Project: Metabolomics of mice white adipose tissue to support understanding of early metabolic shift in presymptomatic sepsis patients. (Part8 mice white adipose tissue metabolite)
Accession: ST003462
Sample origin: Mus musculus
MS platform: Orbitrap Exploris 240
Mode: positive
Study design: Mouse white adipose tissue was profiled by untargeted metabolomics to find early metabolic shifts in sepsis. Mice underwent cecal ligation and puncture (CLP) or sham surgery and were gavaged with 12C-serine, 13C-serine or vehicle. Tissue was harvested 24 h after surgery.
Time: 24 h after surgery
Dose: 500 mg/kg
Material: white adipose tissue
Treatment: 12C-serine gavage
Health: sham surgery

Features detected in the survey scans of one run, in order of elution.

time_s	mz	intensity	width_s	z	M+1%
511	320.243	3.7e5	6	-	-
511	315.135	3.3e5	3	-	-
511	392.086	2.3e5	3	-	-
511	295.226	1.5e5	18	-	-
511	100.112	1.2e5	43	-	-
511	215.164	1.2e5	7	-	-
511	175.112	1.1e5	4	-	-
512	230.211	3.8e5	5	-	-
512	335.220	1.3e5	3	-	-
512	103.075	1.2e5	10	-	-
512	313.237	1.2e5	9	-	-
512	144.066	1.0e5	23	-	-
512	661.313	7.2e4	4	-	-
513	327.253	1.4e5	5	-	-
513	298.877	1.3e5	43	-	-
513	177.993	1.2e5	47	-	-
513	127.075	7.4e4	11	-	-
513	267.159	7.2e4	3	-	-
513	253.215	1.8e5	9	-	-
513	382.296	1.5e5	3	-	-
513	594.396	1.4e5	3	-	-
513	413.266	9.7e4	28	-	-
513	469.296	9.2e4	5	-	-
513	281.173	8.5e4	7	-	-
513	296.899	6.2e4	6	-	-
514	603.369	1.1e5	5	-	-
514	339.217	9.7e4	3	-	-
514	219.195	9.7e4	4	-	-
515	559.343	1.5e5	4	-	-
515	581.356	1.1e5	3	-	-
515	91.054	9.9e4	29	-	-
515	288.253	8.6e4	4	-	-
515	207.159	8.0e4	6	-	-
515	699.266	6.6e4	13	-	-
515	703.508	1.6e5	22	-	-
515	537.330	1.2e5	3	-	-
515	150.027	6.0e4	4	-	-
516	241.216	1.8e5	26	-	-
517	565.353	8.5e4	10	-	-
517	246.862	7.9e4	13	-	-
517	98.079	6.9e4	10	-	-
517	353.266	2.9e5	60	-	-
517	704.010	1.2e5	18	-	-
517	89.085	7.4e4	7	-	-
517	528.768	7.3e4	13	-	-
517	143.070	6.8e4	9	-	-
517	350.947	6.0e4	6	-	-
518	279.195	1.4e5	4	-	-
518	213.185	1.4e5	30	-	-
518	298.208	1.2e5	20	-	-
518	313.329	8.7e4	12	-	-
518	587.366	8.1e4	5	-	-
518	89.964	6.8e4	5	-	-
518	241.142	6.6e4	4	-	-
518	229.143	6.4e4	7	-	-
519	247.167	1.5e5	3	-	-
519	533.395	9.4e4	3	-	-
519	175.090	8.5e4	20	-	-
519	337.246	1.3e5	5	-	-
519	364.834	1.0e5	30	-	-
519	109.065	9.3e4	20	-	-
519	287.269	8.2e4	11	-	-
519	127.112	7.0e4	11	-	-
519	199.133	5.7e4	6	-	-
520	129.055	6.2e5	3	-	-
520	87.044	5.7e5	4	-	-
520	101.060	3.5e5	4	-	-
520	316.321	1.9e5	5	-	-
520	255.122	1.7e5	3	-	-
520	233.190	1.4e5	7	-	-
520	153.091	1.1e5	22	-	-
520	415.211	7.4e4	9	-	-
521	282.883	1.1e5	24	-	-
521	135.102	6.1e4	4	-	-
521	332.279	4.9e5	3	-	-
521	327.078	9.2e4	5	-	-
521	187.133	8.5e4	11	-	-
521	290.926	8.0e4	5	-	-
522	682.290	5.2e5	58	1	32
522	279.232	4.8e5	3	-	-
522	297.242	4.6e5	4	-	-
522	382.296	4.4e5	4	-	-
522	337.235	4.3e5	3	-	-
522	315.253	3.4e5	3	-	-
522	87.084	2.1e5	13	-	-
522	163.148	1.4e5	5	-	-
522	553.408	1.3e5	38	-	-
522	217.068	1.2e5	22	-	-
522	190.077	9.4e4	23	-	-
522	337.271	7.2e4	9	-	-
522	67.054	6.0e4	3	-	-
523	87.084	2.1e5	7	-	-
523	181.159	1.7e5	5	-	-
523	255.232	1.6e5	58	-	-
523	521.327	9.0e4	11	-	-
523	111.080	8.1e4	22	-	-
523	189.978	7.9e4	24	-	-
523	139.112	7.8e4	4	-	-
523	246.862	7.3e4	4	-	-
523	424.363	6.9e4	6	-	-
523	150.027	6.8e4	5	-	-
523	265.216	6.3e4	11	-	-
523	425.774	1.4e5	7	2	47
523	221.190	1.3e5	5	-	-
523	399.235	9.4e4	25	-	-
524	425.363	1.0e5	22	-	-
524	282.279	8.4e4	11	-	-
525	219.174	3.1e5	12	-	-
525	186.185	2.2e5	4	-	-
525	288.253	1.7e5	4	-	-
525	685.436	1.7e5	51	-	-
525	119.086	9.9e4	3	-	-
525	87.085	7.3e4	5	-	-
525	532.710	6.1e4	11	-	-
525	163.075	2.9e5	6	-	-
525	226.141	1.2e5	44	-	-
525	331.889	6.4e4	5	-	-
526	212.201	5.4e5	4	-	-
526	267.172	4.7e5	8	-	-
526	279.204	3.4e5	3	-	-
526	177.127	3.2e5	4	-	-
526	211.109	2.7e5	3	-	-
526	256.263	1.8e5	60	-	-
526	193.122	1.6e5	3	-	-
526	343.154	1.2e5	3	-	-
526	285.242	1.0e5	35	-	-
526	211.206	7.5e4	3	-	-
526	98.984	3.2e5	3	-	-
526	660.308	2.4e5	56	-	-
526	175.112	1.5e5	3	-	-
526	388.254	1.4e5	45	-	-
526	543.340	9.3e4	21	-	-
527	313.274	1.4e5	55	-	-
528	497.272	6.0e5	4	-	-
528	474.354	5.3e5	5	-	-
528	603.213	2.1e5	5	-	-
528	412.336	6.4e5	4	-	-
528	646.436	6.2e5	3	-	-
528	107.588	6.1e5	3	-	-
528	457.358	5.9e5	4	-	-
528	878.545	5.3e5	3	-	-
528	316.321	5.3e5	4	-	-
528	503.290	4.6e5	5	-	-
528	613.169	4.6e5	5	-	-
528	394.303	4.2e5	5	-	-
528	840.645	3.8e5	3	-	-
528	341.278	3.8e5	3	-	-
528	427.327	3.6e5	3	-	-
528	210.667	3.1e5	3	-	-
528	93.964	2.3e5	3	-	-
528	116.071	2.2e5	6	-	-
528	476.307	2.1e5	7	-	-
528	107.838	2.1e5	3	-	-
528	635.152	2.0e5	5	-	-
529	657.428	6.4e5	3	2	100
529	838.634	5.1e5	2	1	72
529	428.334	3.6e5	3	-	-
529	499.263	3.5e5	3	-	-
529	509.389	3.4e5	3	-	-
529	107.586	3.0e5	4	-	-
529	185.154	1.8e5	5	-	-
529	371.315	1.8e5	92	-	-
529	535.226	1.6e5	4	-	-
530	482.378	4.3e5	2	-	-
531	387.214	6.0e5	3	-	-
531	310.201	3.1e5	4	-	-
531	681.996	1.8e5	11	-	-
531	131.070	1.3e5	8	-	-
531	294.920	9.0e4	8	-	-
532	239.070	3.7e5	3	-	-
532	380.300	3.4e5	3	-	-
532	351.100	2.0e5	3	-	-
532	195.102	5.7e5	3	-	-
532	265.216	4.6e5	4	-	-
532	248.258	4.3e5	4	-	-
532	177.091	2.0e5	4	-	-
532	318.300	1.3e5	3	-	-
532	121.101	8.5e4	3	-	-
532	382.301	7.6e4	10	-	-
533	269.247	5.4e5	5	-	-
533	223.097	3.7e5	4	-	-
533	146.974	1.1e5	24	-	-
533	85.065	1.1e5	22	-	-
534	297.242	1.3e5	22	-	-
534	361.327	1.1e5	13	-	-
534	327.078	9.6e4	24	-	-
534	326.146	9.6e4	4	-	-
534	223.169	8.8e4	3	-	-
534	332.292	3.2e5	7	-	-
534	381.298	2.7e5	12	-	-
534	309.119	2.5e5	3	-	-
534	553.407	1.8e5	25	-	-
534	445.276	1.8e5	4	-	-
534	251.128	1.6e5	3	-	-
534	281.247	1.0e5	5	-	-
534	654.332	7.4e4	5	-	-
535	374.327	2.6e5	3	-	-
535	378.248	2.4e5	4	-	-
535	250.178	1.5e5	13	-	-
535	190.077	8.7e4	9	-	-
